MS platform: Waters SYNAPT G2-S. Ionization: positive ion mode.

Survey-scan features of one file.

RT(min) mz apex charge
23.69 298.345 4.4e2 -
23.77 614.171 7.0e2 -
23.77 331.150 6.8e2 -
23.77 226.143 5.4e2 -
23.77 729.223 5.0e2 -
23.77 696.433 5.0e2 -
23.77 454.213 4.8e2 -
23.77 679.431 4.7e2 -
23.77 526.426 4.3e2 -
23.77 179.064 4.0e2 -
23.77 236.200 3.8e2 -
23.83 838.768 6.6e2 -
23.83 379.136 4.4e2 -
23.83 578.370 4.3e2 -
23.83 250.190 4.2e2 -
23.83 561.365 3.9e2 -
23.83 603.531 3.6e2 -
23.91 547.359 6.3e2 -
23.91 193.170 6.1e2 -
23.91 473.320 5.0e2 -
23.91 228.101 4.6e2 -
23.97 292.189 6.7e2 -
23.97 223.063 5.1e2 -
23.97 561.377 4.9e2 -
23.97 485.299 4.5e2 -
23.97 828.256 4.2e2 -
24.05 523.597 6.2e2 -
24.05 211.180 5.1e2 -
24.05 224.165 5.0e2 -
24.05 411.180 3.6e2 -
24.11 768.699 6.3e2 -
24.11 702.410 4.2e2 -
24.17 760.568 5.8e2 -
24.17 212.164 5.5e2 -
24.17 319.281 5.3e2 -
24.17 728.595 4.3e2 -
24.17 355.214 4.1e2 -
24.17 740.456 3.4e2 -
24.25 335.166 4.7e2 -
24.25 570.592 3.8e2 -
24.25 440.265 3.4e2 -
24.25 269.964 3.2e2 -
24.25 772.609 3.1e2 -
24.25 109.102 2.9e2 -
24.31 445.225 5.3e2 -
24.31 431.083 4.1e2 -
24.39 652.406 5.6e2 -
24.39 351.141 5.0e2 -
24.39 615.176 4.0e2 -
24.39 696.435 3.3e2 -
24.45 710.122 4.0e2 -
24.45 352.102 4.0e2 -
24.45 431.241 3.8e2 -
24.53 198.990 4.9e2 -
24.59 752.222 1.0e3 -
24.59 628.496 4.8e2 -
24.65 761.379 6.0e2 -
24.73 836.756 4.9e2 -
24.73 577.120 4.9e2 -
